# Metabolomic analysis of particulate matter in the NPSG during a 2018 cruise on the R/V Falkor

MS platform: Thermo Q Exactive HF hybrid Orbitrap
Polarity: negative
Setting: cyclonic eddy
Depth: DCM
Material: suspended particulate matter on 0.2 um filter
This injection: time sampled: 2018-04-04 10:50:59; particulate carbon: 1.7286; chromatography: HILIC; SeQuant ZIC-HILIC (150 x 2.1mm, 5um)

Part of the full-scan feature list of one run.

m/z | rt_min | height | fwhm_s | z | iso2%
61.001 | 5.96 | 8.1e5 | 31 | - | -
60.983 | 5.99 | 7.6e5 | 17 | - | -
61.987 | 6.14 | 1.7e6 | 7 | - | -
61.987 | 6.22 | 1.7e6 | 5 | - | -
126.997 | 6.30 | 8.3e5 | 5 | - | -
128.034 | 6.33 | 8.4e5 | 25 | - | -
106.040 | 6.36 | 5.7e6 | 5 | - | -
124.990 | 6.36 | 2.1e6 | 16 | - | -
126.997 | 6.37 | 1.2e6 | 11 | - | -
90.970 | 6.40 | 7.9e5 | 33 | - | -
106.040 | 6.52 | 3.8e6 | 7 | - | -
60.983 | 6.52 | 8.6e5 | 10 | - | -
90.970 | 6.55 | 9.5e5 | 6 | - | -
150.041 | 6.71 | 3.3e6 | 14 | 1 | -
60.983 | 6.72 | 9.7e5 | 12 | - | -
153.039 | 6.72 | 9.6e5 | 14 | - | -
61.001 | 6.78 | 7.5e5 | 5 | - | -
61.987 | 6.84 | 1.5e6 | 31 | - | -
60.983 | 6.87 | 1.0e6 | 17 | - | -
90.970 | 6.96 | 1.1e6 | 31 | - | -
132.056 | 6.96 | 7.4e5 | 9 | - | -
173.045 | 7.02 | 8.5e5 | 153 | - | -
78.918 | 7.16 | 1.7e6 | 4 | - | -
100.984 | 7.18 | 1.2e6 | 4 | - | -
122.967 | 7.18 | 1.0e6 | 5 | - | -
140.965 | 7.18 | 8.4e5 | 11 | - | -
60.983 | 7.28 | 1.1e6 | 36 | - | -
106.040 | 7.30 | 4.8e6 | 3 | - | -
301.683 | 7.33 | 1.3e6 | 40 | - | -
303.682 | 7.34 | 1.7e6 | 40 | - | -
61.000 | 7.40 | 1.2e6 | 54 | - | -
106.040 | 7.42 | 8.8e6 | 5 | 1 | -
132.056 | 7.42 | 1.7e6 | 5 | - | -
120.056 | 7.42 | 7.4e5 | 5 | - | -
107.035 | 7.45 | 2.6e6 | 5 | - | -
83.024 | 7.45 | 1.8e6 | 5 | - | -
145.051 | 7.45 | 1.3e6 | 5 | - | -
91.029 | 7.45 | 1.1e6 | 6 | - | -
131.035 | 7.45 | 9.2e5 | 5 | - | -
266.735 | 7.48 | 2.2e6 | 20 | - | -
80.916 | 7.52 | 9.6e7 | 37 | - | -
78.918 | 7.52 | 8.1e7 | 37 | - | -
142.916 | 7.52 | 8.0e6 | 42 | 1 | -
140.918 | 7.52 | 7.2e6 | 43 | - | -
260.741 | 7.52 | 1.7e6 | 19 | 1 | -
254.882 | 7.52 | 7.6e5 | 16 | - | -
262.739 | 7.54 | 5.3e6 | 21 | 1 | 106
60.983 | 7.62 | 1.1e6 | 12 | - | -
60.008 | 7.68 | 1.7e6 | 90 | - | -
83.024 | 7.69 | 1.4e6 | 5 | - | -
109.040 | 7.69 | 1.2e6 | 5 | - | -
76.990 | 7.69 | 7.4e5 | 80 | - | -
60.983 | 7.71 | 1.0e6 | 11 | - | -
305.680 | 7.71 | 9.1e5 | 39 | - | -
76.969 | 7.71 | 7.8e5 | 57 | - | -
74.993 | 7.74 | 4.8e6 | 100 | - | -
90.970 | 7.74 | 1.4e6 | 62 | - | -
61.001 | 7.74 | 1.2e6 | 19 | - | -
132.983 | 7.75 | 8.6e5 | 73 | - | -
60.983 | 7.84 | 9.2e5 | 13 | - | -
180.826 | 7.87 | 1.9e6 | 55 | - | -
296.687 | 7.89 | 1.1e6 | 5 | - | -
100.984 | 7.89 | 1.1e6 | 5 | - | -
222.765 | 7.89 | 8.0e5 | 45 | - | -
184.822 | 7.90 | 1.9e6 | 38 | - | -
197.808 | 7.92 | 8.1e5 | 5 | - | -
182.824 | 7.94 | 4.0e6 | 41 | - | -
197.808 | 8.03 | 2.3e6 | 4 | - | -
195.810 | 8.03 | 1.9e6 | 3 | - | -
60.983 | 8.03 | 9.8e5 | 5 | - | -
128.891 | 8.06 | 8.8e5 | 5 | - | -
60.983 | 8.07 | 7.4e5 | 13 | - | -
92.927 | 8.12 | 8.5e5 | 9 | - | -
218.789 | 8.16 | 2.0e6 | 18 | 1 | 78
216.791 | 8.19 | 8.5e5 | 21 | 1 | -
174.839 | 8.28 | 3.5e6 | 24 | 1 | 62
172.841 | 8.28 | 2.1e6 | 23 | - | -
92.959 | 8.28 | 1.4e6 | 51 | - | -
160.841 | 8.31 | 4.3e6 | 3 | - | -
162.838 | 8.31 | 4.1e6 | 3 | - | -
197.808 | 8.31 | 3.6e6 | 3 | - | -
195.811 | 8.31 | 2.7e6 | 3 | - | -
199.805 | 8.31 | 1.9e6 | 3 | - | -
132.867 | 8.31 | 1.2e6 | 52 | - | -
134.864 | 8.31 | 8.3e5 | 52 | - | -
131.889 | 8.35 | 1.6e6 | 10 | - | -
131.889 | 8.42 | 1.9e6 | 6 | - | -
106.040 | 8.53 | 4.6e6 | 6 | 1 | -
61.987 | 8.56 | 1.6e6 | 16 | - | -
94.924 | 8.60 | 1.7e6 | 17 | - | -
133.886 | 8.64 | 8.6e5 | 23 | - | -
160.841 | 8.81 | 1.4e6 | 4 | - | -
162.838 | 8.81 | 1.3e6 | 4 | - | -
112.922 | 8.82 | 3.2e6 | 54 | - | -
162.838 | 8.94 | 8.5e5 | 5 | - | -
160.841 | 8.94 | 8.0e5 | 6 | - | -
110.925 | 8.97 | 4.1e6 | 55 | 1 | -
114.919 | 8.97 | 7.4e5 | 55 | - | -
195.976 | 9.30 | 2.7e6 | 33 | - | -
197.973 | 9.30 | 1.4e6 | 33 | - | -
144.969 | 9.30 | 1.1e6 | 28 | - | -
140.975 | 9.33 | 3.3e6 | 28 | - | -
142.972 | 9.33 | 3.3e6 | 28 | - | -
87.971 | 9.33 | 2.9e6 | 28 | - | -
193.979 | 9.33 | 2.1e6 | 31 | - | -
89.969 | 9.33 | 1.9e6 | 27 | - | -
70.945 | 9.34 | 6.4e6 | 31 | - | -
72.942 | 9.34 | 5.2e6 | 32 | - | -
74.939 | 9.34 | 1.0e6 | 31 | - | -
92.927 | 9.36 | 1.7e7 | 4 | - | -
94.924 | 9.36 | 1.1e7 | 4 | - | -
162.838 | 9.36 | 2.2e6 | 3 | - | -
160.841 | 9.36 | 2.1e6 | 3 | - | -
96.921 | 9.36 | 1.8e6 | 4 | - | -
61.987 | 9.42 | 1.5e7 | 44 | - | -
146.866 | 9.51 | 2.6e6 | 36 | - | -
78.918 | 9.51 | 9.5e5 | 5 | - | -
148.863 | 9.51 | 8.5e5 | 34 | - | -
144.869 | 9.53 | 2.5e6 | 37 | - | -
128.891 | 9.59 | 4.6e7 | 33 | 1 | 110
132.885 | 9.59 | 2.1e7 | 32 | 1 | 18
155.910 | 9.63 | 1.0e6 | 26 | 1 | 76
110.925 | 9.65 | 7.4e6 | 17 | 1 | 84
126.903 | 9.65 | 1.6e6 | 15 | - | -
128.899 | 9.68 | 1.1e6 | 12 | - | -
224.812 | 9.69 | 2.4e6 | 5 | 1 | 77
114.919 | 9.69 | 1.4e6 | 15 | - | -
222.815 | 9.69 | 1.2e6 | 5 | 1 | -
228.806 | 9.69 | 8.8e5 | 5 | 1 | 22
170.913 | 9.69 | 8.2e5 | 11 | 1 | 30
188.879 | 9.69 | 8.0e5 | 9 | 1 | 45
168.916 | 9.72 | 8.3e5 | 11 | - | -
96.969 | 9.74 | 1.3e7 | 31 | 1 | 40
92.959 | 9.75 | 3.0e6 | 28 | 1 | 42
106.040 | 9.77 | 3.8e6 | 5 | 1 | -
107.035 | 9.77 | 1.2e6 | 4 | - | -
132.867 | 9.77 | 1.0e6 | 15 | - | -
150.950 | 9.77 | 9.1e5 | 19 | - | -
124.006 | 9.83 | 1.1e6 | 13 | - | -
76.990 | 9.85 | 9.9e5 | 8 | - | -
205.071 | 9.88 | 1.7e6 | 57 | 1 | -
92.927 | 9.97 | 7.4e5 | 4 | - | -
60.983 | 10.04 | 7.5e5 | 12 | - | -
255.233 | 10.09 | 1.3e6 | 186 | - | -
353.150 | 10.10 | 1.7e6 | 13 | - | -
106.040 | 10.19 | 9.0e6 | 11 | 1 | -
107.035 | 10.19 | 2.7e6 | 15 | - | -
83.024 | 10.19 | 2.0e6 | 4 | - | -
109.040 | 10.19 | 1.7e6 | 11 | - | -
132.056 | 10.19 | 1.6e6 | 15 | 1 | -
145.051 | 10.19 | 1.2e6 | 4 | - | -
91.029 | 10.19 | 1.1e6 | 14 | - | -
148.051 | 10.19 | 8.0e5 | 4 | - | -
92.024 | 10.19 | 8.0e5 | 4 | - | -
68.013 | 10.19 | 7.9e5 | 4 | - | -
65.013 | 10.19 | 7.6e5 | 4 | - | -
136.051 | 10.19 | 7.4e5 | 4 | - | -
60.983 | 10.25 | 7.8e5 | 9 | - | -
94.979 | 10.42 | 4.3e6 | 189 | - | -
106.040 | 10.42 | 3.2e6 | 4 | - | -
76.990 | 10.45 | 1.2e6 | 53 | - | -
129.018 | 10.45 | 7.6e5 | 76 | - | -
61.987 | 10.48 | 3.1e6 | 15 | - | -
92.927 | 10.53 | 1.7e6 | 5 | - | -
140.965 | 10.53 | 1.7e6 | 4 | - | -
100.985 | 10.53 | 1.4e6 | 4 | - | -
74.961 | 10.53 | 1.3e6 | 5 | - | -
132.867 | 10.53 | 8.6e5 | 4 | - | -
80.011 | 10.53 | 7.6e5 | 5 | - | -
60.983 | 10.59 | 9.4e5 | 10 | - | -
106.040 | 10.60 | 4.1e6 | 5 | - | -
107.035 | 10.60 | 1.2e6 | 5 | - | -
132.056 | 10.60 | 9.7e5 | 11 | - | -
140.965 | 10.72 | 1.5e6 | 4 | - | -
100.985 | 10.72 | 1.4e6 | 4 | - | -
80.011 | 10.72 | 8.5e5 | 5 | - | -
74.961 | 10.72 | 8.0e5 | 5 | - | -
132.983 | 10.83 | 2.3e6 | 179 | - | -
75.993 | 10.83 | 1.1e6 | 191 | - | -
146.045 | 10.89 | 1.3e6 | 15 | 1 | -
161.045 | 10.92 | 7.9e5 | 34 | - | -
98.966 | 10.95 | 1.5e6 | 11 | - | -
353.150 | 10.98 | 1.9e6 | 14 | - | -
60.983 | 10.98 | 9.4e5 | 8 | - | -
106.040 | 11.01 | 5.0e6 | 11 | 1 | -
107.035 | 11.01 | 1.8e6 | 11 | - | -
109.040 | 11.01 | 1.2e6 | 13 | - | -
132.056 | 11.01 | 1.0e6 | 11 | 1 | -
145.051 | 11.01 | 8.8e5 | 11 | - | -
83.024 | 11.02 | 1.3e6 | 13 | - | -
98.966 | 11.26 | 1.2e6 | 25 | - | -
60.983 | 11.31 | 9.2e5 | 11 | - | -
74.993 | 11.40 | 8.2e6 | 193 | - | -
61.001 | 11.40 | 8.7e5 | 11 | - | -
83.024 | 11.43 | 1.4e6 | 20 | - | -
60.983 | 11.46 | 1.0e6 | 9 | - | -
283.265 | 11.46 | 7.5e5 | 197 | - | -
60.983 | 11.55 | 1.0e6 | 19 | - | -
121.043 | 11.57 | 2.3e6 | 10 | 1 | -
76.990 | 11.57 | 1.3e6 | 58 | - | -
117.018 | 11.58 | 1.1e6 | 28 | - | -
140.965 | 11.69 | 1.5e6 | 4 | - | -
100.985 | 11.69 | 1.4e6 | 4 | - | -
147.029 | 11.85 | 1.6e6 | 80 | - | -
107.035 | 11.85 | 1.5e6 | 5 | - | -
106.040 | 11.87 | 3.6e6 | 18 | - | -
132.056 | 11.87 | 9.5e5 | 6 | - | -
148.961 | 11.88 | 9.0e5 | 165 | - | -
60.983 | 11.99 | 1.0e6 | 29 | - | -
60.967 | 12.02 | 8.4e5 | 4 | - | -
248.973 | 12.05 | 3.4e7 | 203 | - | -
180.958 | 12.05 | 1.0e6 | 7 | - | -
61.001 | 12.09 | 1.0e6 | 5 | - | -
98.966 | 12.12 | 8.8e5 | 50 | - | -
60.983 | 12.22 | 1.1e6 | 10 | - | -
106.040 | 12.25 | 6.5e6 | 4 | 1 | -
107.035 | 12.25 | 2.3e6 | 4 | - | -
109.040 | 12.25 | 1.8e6 | 4 | 1 | -
83.024 | 12.25 | 1.7e6 | 5 | - | -
132.056 | 12.25 | 1.3e6 | 5 | - | -
145.051 | 12.25 | 1.0e6 | 4 | - | -
91.029 | 12.25 | 9.4e5 | 4 | - | -
90.970 | 12.29 | 3.5e6 | 193 | - | -
76.990 | 12.29 | 1.3e6 | 73 | - | -
103.003 | 12.32 | 9.8e5 | 24 | - | -
60.983 | 12.47 | 1.1e6 | 11 | - | -
140.965 | 12.53 | 1.5e6 | 5 | - | -
100.984 | 12.53 | 1.2e6 | 4 | - | -
96.969 | 12.65 | 1.4e6 | 6 | - | -
100.984 | 12.68 | 1.5e6 | 4 | - | -
80.011 | 12.68 | 8.5e5 | 4 | - | -
60.983 | 12.70 | 9.1e5 | 9 | - | -
100.985 | 12.76 | 2.8e6 | 4 | - | -
180.958 | 12.76 | 2.6e6 | 6 | - | -
140.965 | 12.76 | 2.2e6 | 4 | - | -
96.959 | 12.76 | 1.5e6 | 8 | - | -
80.011 | 12.76 | 1.4e6 | 4 | - | -
60.983 | 12.76 | 8.9e5 | 5 | - | -
96.969 | 12.80 | 1.3e6 | 6 | - | -
61.001 | 12.83 | 1.1e6 | 114 | - | -
132.983 | 12.88 | 1.9e6 | 12 | - | -
118.941 | 12.94 | 1.1e7 | 3 | - | -
100.984 | 12.94 | 1.9e6 | 3 | - | -
60.983 | 12.94 | 8.2e5 | 6 | - | -
60.992 | 12.97 | 5.9e8 | 705 | 1 | 1
61.995 | 12.97 | 8.5e6 | 705 | - | -
216.897 | 12.99 | 7.7e6 | 61 | 1 | -
216.909 | 13.03 | 5.0e7 | 4 | - | -
118.941 | 13.03 | 2.0e7 | 4 | - | -
106.040 | 13.03 | 7.0e6 | 11 | - | -
218.905 | 13.03 | 4.9e6 | 4 | - | -
434.814 | 13.03 | 3.3e6 | 4 | - | -
83.024 | 13.03 | 1.7e6 | 4 | - | -
95.951 | 13.03 | 1.2e6 | 29 | - | -
412.845 | 13.03 | 1.0e6 | 6 | - | -
65.013 | 13.05 | 8.8e5 | 6 | - | -
97.958 | 13.12 | 1.3e7 | 10 | - | -
176.997 | 13.12 | 3.1e6 | 5 | - | -
412.832 | 13.12 | 3.1e6 | 34 | 1 | -
195.926 | 13.14 | 4.1e6 | 34 | - | -
176.916 | 13.15 | 2.7e6 | 35 | - | -
96.714 | 13.15 | 1.7e6 | 21 | - | -
97.205 | 13.15 | 1.6e6 | 32 | - | -
97.009 | 13.15 | 1.1e6 | 12 | - | -
194.927 | 13.17 | 2.6e8 | 34 | 1 | 9
292.895 | 13.17 | 5.7e6 | 21 | - | -
505.856 | 13.17 | 1.7e6 | 18 | - | -
428.810 | 13.17 | 9.5e5 | 26 | - | -
96.959 | 13.18 | 1.8e9 | 34 | 1 | 5
414.828 | 13.20 | 1.2e6 | 26 | - | -
294.891 | 13.20 | 7.7e5 | 23 | - | -
314.865 | 13.21 | 3.8e7 | 38 | 1 | 24
97.958 | 13.21 | 1.4e7 | 8 | - | -
330.842 | 13.21 | 6.9e6 | 39 | - | -
96.941 | 13.21 | 2.7e6 | 13 | - | -
390.863 | 13.21 | 1.3e6 | 18 | - | -
510.799 | 13.21 | 1.3e6 | 28 | - | -
625.794 | 13.21 | 1.2e6 | 25 | - | -
318.857 | 13.21 | 1.1e6 | 31 | - | -
620.851 | 13.21 | 1.1e6 | 17 | - | -
548.746 | 13.21 | 8.6e5 | 20 | - | -
627.790 | 13.21 | 8.0e5 | 16 | - | -
527.826 | 13.21 | 7.5e5 | 32 | - | -
83.024 | 13.23 | 1.7e6 | 4 | - | -
407.889 | 13.23 | 9.4e5 | 17 | - | -
107.944 | 13.23 | 7.9e5 | 20 | - | -
79.956 | 13.24 | 1.1e7 | 30 | - | -
106.040 | 13.24 | 6.9e6 | 4 | - | -
176.997 | 13.24 | 3.0e6 | 6 | - | -
107.035 | 13.24 | 2.8e6 | 17 | - | -
109.040 | 13.24 | 1.6e6 | 5 | - | -
332.838 | 13.24 | 1.2e6 | 32 | - | -
65.013 | 13.24 | 8.9e5 | 5 | - | -
81.952 | 13.24 | 8.2e5 | 27 | - | -
174.937 | 13.27 | 1.2e6 | 45 | - | -
96.942 | 13.29 | 2.4e6 | 8 | - | -
532.769 | 13.29 | 1.9e6 | 26 | 1 | 55
642.820 | 13.29 | 9.6e5 | 25 | - | -
60.983 | 13.33 | 1.0e6 | 21 | - | -
216.909 | 13.35 | 2.9e7 | 4 | - | -
118.941 | 13.35 | 5.6e6 | 4 | - | -
434.814 | 13.35 | 3.0e6 | 4 | - | -
218.905 | 13.35 | 2.7e6 | 4 | - | -
154.905 | 13.35 | 1.3e6 | 47 | - | -
436.810 | 13.35 | 8.3e5 | 4 | - | -
252.874 | 13.37 | 1.0e6 | 32 | - | -
61.987 | 13.38 | 2.8e6 | 43 | - | -
98.966 | 13.40 | 1.6e6 | 40 | - | -
96.977 | 13.41 | 2.0e6 | 23 | - | -
96.714 | 13.41 | 1.3e6 | 8 | - | -
232.874 | 13.48 | 1.5e6 | 59 | - | -
106.040 | 13.50 | 5.0e6 | 6 | - | -
107.035 | 13.50 | 1.9e6 | 6 | - | -
96.714 | 13.50 | 9.5e5 | 9 | - | -
176.997 | 13.50 | 8.6e5 | 5 | - | -
218.894 | 13.59 | 1.3e6 | 61 | - | -
96.977 | 13.60 | 1.1e6 | 14 | - | -
60.983 | 13.63 | 1.1e6 | 14 | - | -
96.714 | 13.66 | 7.9e5 | 6 | - | -
90.970 | 13.68 | 1.1e6 | 11 | - | -
96.941 | 13.71 | 7.8e5 | 7 | - | -
97.964 | 13.73 | 8.2e5 | 5 | - | -
118.941 | 13.76 | 7.6e6 | 4 | - | -
336.847 | 13.76 | 9.3e5 | 4 | - | -
238.879 | 13.76 | 8.0e5 | 4 | - | -
107.035 | 13.77 | 3.0e6 | 4 | - | -
132.056 | 13.77 | 1.5e6 | 5 | - | -
131.035 | 13.77 | 8.4e5 | 6 | - | -
118.040 | 13.77 | 7.8e5 | 5 | - | -
137.940 | 13.79 | 1.4e6 | 45 | - | -
152.917 | 13.83 | 2.2e6 | 46 | - | -
138.937 | 13.83 | 1.3e6 | 37 | - | -
136.939 | 13.85 | 1.0e7 | 52 | - | -
60.967 | 13.91 | 8.7e5 | 5 | - | -
109.040 | 13.98 | 1.5e6 | 5 | - | -
145.051 | 13.98 | 1.0e6 | 6 | - | -
138.937 | 14.01 | 8.6e5 | 20 | - | -
106.040 | 14.03 | 8.4e6 | 5 | 1 | -
83.024 | 14.03 | 2.1e6 | 5 | - | -
65.013 | 14.03 | 9.6e5 | 5 | - | -
68.013 | 14.03 | 9.3e5 | 4 | - | -
92.024 | 14.03 | 7.8e5 | 5 | - | -
61.001 | 14.06 | 1.1e6 | 36 | - | -
60.983 | 14.07 | 9.6e5 | 16 | - | -
94.980 | 14.09 | 2.0e6 | 53 | - | -
61.001 | 14.12 | 8.4e5 | 8 | - | -
65.013 | 14.18 | 1.1e6 | 4 | - | -
68.013 | 14.18 | 9.1e5 | 4 | - | -
118.941 | 14.21 | 1.2e7 | 4 | - | -
216.909 | 14.21 | 3.1e6 | 4 | - | -
100.985 | 14.21 | 2.5e6 | 4 | - | -
176.932 | 14.21 | 1.5e6 | 4 | - | -
140.965 | 14.21 | 1.1e6 | 4 | - | -
80.011 | 14.21 | 1.1e6 | 5 | - | -
132.983 | 14.25 | 1.2e6 | 22 | - | -
60.983 | 14.38 | 1.0e6 | 37 | - | -
132.983 | 14.56 | 1.6e6 | 34 | - | -
94.979 | 14.59 | 2.0e6 | 26 | - | -
94.979 | 14.65 | 1.9e6 | 6 | - | -
106.040 | 14.68 | 6.9e6 | 7 | - | -
109.040 | 14.68 | 1.9e6 | 8 | - | -
83.024 | 14.68 | 1.9e6 | 6 | - | -
145.051 | 14.68 | 1.3e6 | 5 | - | -
60.983 | 14.68 | 9.6e5 | 8 | - | -
65.013 | 14.68 | 7.7e5 | 4 | - | -
60.983 | 14.80 | 9.6e5 | 7 | - | -
107.035 | 14.85 | 2.6e6 | 8 | - | -
132.983 | 14.90 | 1.7e6 | 17 | - | -
94.979 | 14.91 | 1.9e6 | 32 | - | -
118.941 | 14.97 | 7.2e6 | 4 | - | -
100.984 | 14.97 | 6.1e6 | 4 | - | -
80.011 | 14.97 | 2.6e6 | 4 | - | -
140.965 | 14.97 | 2.2e6 | 4 | - | -
60.983 | 14.97 | 1.0e6 | 15 | - | -
156.942 | 14.97 | 8.7e5 | 4 | - | -
60.983 | 15.09 | 1.0e6 | 14 | - | -
65.013 | 15.09 | 8.2e5 | 5 | - | -
136.939 | 15.11 | 1.5e6 | 65 | - | -
76.990 | 15.14 | 1.2e6 | 166 | - | -
106.040 | 15.38 | 6.6e6 | 5 | - | -
109.040 | 15.38 | 1.7e6 | 15 | 1 | -
107.035 | 15.40 | 2.5e6 | 5 | 1 | -
145.051 | 15.40 | 1.0e6 | 5 | - | -
60.983 | 15.46 | 9.7e5 | 7 | - | -
75.993 | 15.50 | 1.2e6 | 332 | - | -
94.979 | 15.55 | 1.9e6 | 48 | - | -
132.983 | 15.56 | 1.8e6 | 47 | - | -
118.941 | 15.59 | 8.8e5 | 5 | - | -
83.024 | 15.73 | 1.8e6 | 12 | - | -
60.983 | 15.76 | 9.7e5 | 18 | - | -
74.993 | 15.84 | 7.8e6 | 334 | - | -
107.035 | 15.88 | 3.1e6 | 5 | - | -
131.035 | 15.88 | 9.3e5 | 4 | - | -
118.040 | 15.88 | 8.6e5 | 4 | - | -
105.045 | 15.88 | 7.9e5 | 4 | - | -
61.001 | 15.93 | 1.1e6 | 110 | - | -
60.983 | 15.94 | 1.1e6 | 17 | - | -
132.983 | 16.11 | 1.8e6 | 29 | - | -
156.012 | 16.12 | 2.3e6 | 502 | - | -
96.969 | 16.23 | 1.2e6 | 24 | - | -
